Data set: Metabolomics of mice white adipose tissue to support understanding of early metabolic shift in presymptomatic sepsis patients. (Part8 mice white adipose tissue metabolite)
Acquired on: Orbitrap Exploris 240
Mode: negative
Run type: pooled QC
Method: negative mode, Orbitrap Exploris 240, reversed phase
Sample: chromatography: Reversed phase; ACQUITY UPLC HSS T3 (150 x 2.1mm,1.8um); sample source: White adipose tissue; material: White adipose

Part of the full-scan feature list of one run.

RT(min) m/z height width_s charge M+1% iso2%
2.19 334.838 4.5e4 5 - - -
2.20 217.119 6.5e4 4 - - -
2.23 171.947 1.6e5 3 - - -
2.23 144.923 1.4e5 5 - - -
2.23 133.907 8.3e4 8 - - -
2.23 119.908 7.3e4 3 - - -
2.23 99.926 5.4e4 4 - - -
2.23 115.921 4.2e4 7 - - -
2.23 134.895 3.4e4 4 - - -
2.30 191.020 5.6e4 8 - - -
2.31 133.907 9.1e4 4 - - -
2.33 292.966 1.2e5 4 - - -
2.33 293.974 6.0e4 4 - - -
2.34 148.044 6.5e4 4 - - -
2.34 614.838 3.2e4 3 - - -
2.35 466.792 4.5e4 21 - - -
2.36 123.902 1.4e5 23 - - -
2.36 102.934 7.9e4 20 - - -
2.39 119.908 4.5e4 4 - - -
2.44 147.030 4.5e4 5 - - -
2.46 275.880 4.6e4 112 - - -
2.47 359.996 1.1e5 5 1 20 17
2.47 128.878 9.7e4 9 - - -
2.47 358.988 8.1e4 5 - - -
2.47 505.926 4.5e4 4 - - -
2.47 189.858 3.9e4 10 - - -
2.47 92.920 3.3e4 8 - - -
2.48 111.020 2.0e5 3 1 6 -
2.48 187.861 6.5e4 8 - - -
2.48 265.851 6.0e4 111 - - -
2.48 183.848 5.6e4 7 - - -
2.48 185.845 3.9e4 6 - - -
2.48 238.858 3.1e4 8 - - -
2.49 255.822 7.9e4 61 - - -
2.49 231.871 7.8e4 111 - - -
2.49 210.950 3.3e4 17 - - -
2.51 221.842 1.4e5 111 - - -
2.51 257.819 8.1e4 47 - - -
2.51 259.816 3.3e4 16 - - -
2.52 267.848 3.9e4 59 - - -
2.53 195.811 8.4e4 63 - - -
2.59 100.934 2.0e5 11 - - -
2.59 123.902 1.8e5 38 - - -
2.59 238.875 1.3e5 91 - - -
2.59 315.864 4.5e4 90 - - -
2.62 252.900 2.0e5 4 - - -
2.62 262.929 1.9e5 5 1 6 39
2.62 254.897 1.2e5 5 - - -
2.62 288.877 7.0e4 5 - - -
2.62 290.874 5.8e4 5 - - -
2.62 298.906 5.7e4 4 - - -
2.62 227.960 3.8e4 4 - - -
2.63 272.958 1.0e5 5 - - -
2.63 228.968 6.0e4 4 - - -
2.63 218.939 5.1e4 4 - - -
2.63 246.965 3.2e4 111 - - -
2.68 199.805 4.8e4 50 - - -
2.69 283.856 6.6e4 64 - - -
2.69 171.879 4.8e4 90 - - -
2.70 258.182 4.0e4 5 - - -
2.72 102.934 8.3e4 9 - - -
2.78 173.876 3.3e4 93 - - -
2.81 275.919 8.4e4 90 - - -
2.81 230.843 4.4e4 91 - - -
2.82 219.863 2.0e5 90 - - -
2.82 129.867 1.5e5 90 - - -
2.82 133.907 1.0e5 32 - - -
2.82 197.808 9.6e4 50 - - -
2.82 148.879 8.7e4 91 - - -
2.82 228.846 6.4e4 90 - - -
2.82 119.908 4.5e4 7 - - -
2.82 159.860 3.9e4 49 - - -
2.82 177.845 3.3e4 61 - - -
2.83 209.834 1.8e5 90 - - -
2.83 203.844 3.7e4 45 - - -
2.84 297.955 4.3e4 5 - - -
2.86 287.926 8.9e4 5 - - -
2.86 145.881 6.8e4 90 - - -
2.86 240.872 5.1e4 91 - - -
2.86 289.923 4.3e4 5 - - -
2.89 322.045 5.5e4 5 - - -
2.92 133.907 1.1e5 4 - - -
2.93 309.856 5.0e4 110 - - -
2.93 285.853 4.2e4 47 - - -
2.94 179.842 3.3e4 49 - - -
2.96 165.844 7.8e4 91 - - -
3.02 133.907 9.7e4 7 - - -
3.02 151.897 3.6e4 90 - - -
3.03 85.947 8.7e4 5 - - -
3.03 220.909 6.7e4 90 - - -
3.03 119.908 6.4e4 5 - - -
3.03 295.882 3.6e4 90 - - -
3.03 163.897 3.1e4 19 - - -
3.04 245.114 5.8e4 5 - - -
3.07 463.794 5.7e4 90 - - -
3.08 187.109 8.3e4 5 - - -
3.10 498.785 5.7e4 90 - - -
3.10 455.758 3.3e4 96 - - -
3.12 217.871 3.1e4 67 - - -
3.15 226.900 7.5e4 91 - - -
3.17 117.929 3.4e4 79 - - -
3.27 169.907 7.5e4 91 - - -
3.27 455.787 3.8e4 90 1 27 -
3.33 242.078 1.4e5 5 1 12 -
3.33 366.943 3.7e4 4 - - -
3.33 387.001 3.2e4 5 - - -
3.34 453.786 7.5e4 110 - - -
3.34 376.972 3.7e4 4 - - -
3.34 248.887 3.7e4 9 - - -
3.40 173.987 4.3e4 5 - - -
3.44 657.716 3.6e4 46 - - -
3.46 496.790 5.2e4 109 - - -
3.46 500.785 4.7e4 87 - - -
3.48 133.907 1.1e5 39 - - -
3.48 213.873 1.0e5 90 - - -
3.48 102.934 8.9e4 19 - - -
3.48 157.863 5.8e4 90 - - -
3.48 145.941 5.3e4 160 - - -
3.48 267.887 3.4e4 40 - - -
3.50 125.899 6.0e4 116 - - -
3.50 210.884 3.4e4 8 - - -
3.52 248.904 8.6e4 90 - - -
3.54 91.004 6.2e4 200 - - -
3.54 173.093 3.8e4 5 - - -
3.60 216.870 4.3e4 39 - - -
3.62 461.795 4.2e4 111 - - -
3.66 216.870 3.9e4 21 - - -
3.70 123.902 1.6e5 16 - - -
3.70 352.854 7.7e4 90 - - -
3.74 102.934 7.8e4 7 - - -
3.76 264.920 5.9e4 5 - - -
3.76 311.944 4.5e4 6 - - -
3.76 166.013 4.0e4 6 - - -
3.76 312.951 3.7e4 5 - - -
3.76 244.130 3.4e4 6 - - -
3.77 301.915 3.6e4 5 - - -
3.79 266.917 3.7e4 5 - - -
3.80 265.890 8.5e4 89 - - -
3.80 303.913 8.2e4 90 - - -
3.82 275.010 1.1e5 5 - - -
3.84 276.018 5.5e4 5 - - -
3.84 596.882 3.3e4 5 - - -
3.86 133.907 1.0e5 13 - - -
3.88 119.908 5.2e4 4 - - -
3.88 195.907 3.8e4 91 - - -
3.91 611.718 4.7e4 6 1 28 -
3.92 656.715 1.2e5 87 - - -
3.94 102.934 8.2e4 21 - - -
3.94 252.916 8.2e4 90 - - -
3.94 141.912 7.0e4 121 - - -
3.94 205.936 4.9e4 132 - - -
3.95 187.874 2.0e5 91 - - -
3.95 129.936 2.0e5 8 - - -
3.95 199.899 1.9e5 111 - - -
3.95 100.934 1.9e5 9 - - -
3.95 153.913 1.6e5 110 - - -
3.95 223.902 1.4e5 109 - - -
3.95 189.871 1.3e5 90 - - -
3.95 123.878 1.1e5 90 - - -
3.95 293.885 9.7e4 38 - - -
3.95 143.884 8.8e4 90 - - -
3.95 173.926 8.4e4 29 - - -
3.95 242.887 6.8e4 88 - - -
3.95 210.879 5.0e4 90 - - -
3.96 155.910 6.2e4 91 - - -
4.00 343.031 6.7e4 6 - - -
4.00 143.952 3.6e4 9 - - -
4.01 353.060 1.9e5 6 - - -
4.01 606.945 1.5e5 6 1 28 11
4.01 399.065 1.3e5 6 1 13 -
4.01 432.011 1.0e5 5 1 19 38
4.01 403.008 8.3e4 6 1 12 -
4.01 266.023 8.2e4 5 - - -
4.01 188.941 8.2e4 8 1 22 -
4.01 298.050 8.0e4 6 - - -
4.01 267.012 7.3e4 5 - - -
4.01 189.040 6.8e4 4 - - -
4.01 299.058 4.4e4 5 - - -
4.01 484.189 3.9e4 4 - - -
4.01 442.016 3.5e4 5 - - -
4.01 309.070 3.3e4 5 - - -
4.02 370.196 1.9e5 4 1 17 32
4.02 294.088 1.8e5 5 1 15 -
4.02 231.054 1.6e5 5 - - -
4.02 448.212 1.4e5 4 1 20 -
4.02 283.077 1.4e5 5 - - -
4.02 277.041 1.4e5 6 - - -
4.02 378.229 1.3e5 4 1 20 -
4.02 520.376 1.2e5 3 - - -
4.02 265.015 1.2e5 6 - - -
4.02 475.377 1.1e5 3 1 15 -
4.02 424.235 8.1e4 3 - - -
4.02 416.201 7.5e4 3 - - -
4.02 302.063 7.5e4 5 - - -
4.02 702.096 7.1e4 4 1 40 -
4.02 140.150 5.2e4 4 - - -
4.02 326.206 5.2e4 3 - - -
4.02 344.039 4.9e4 5 - - -
4.02 300.992 4.9e4 6 - - -
4.02 589.370 4.7e4 3 - - -
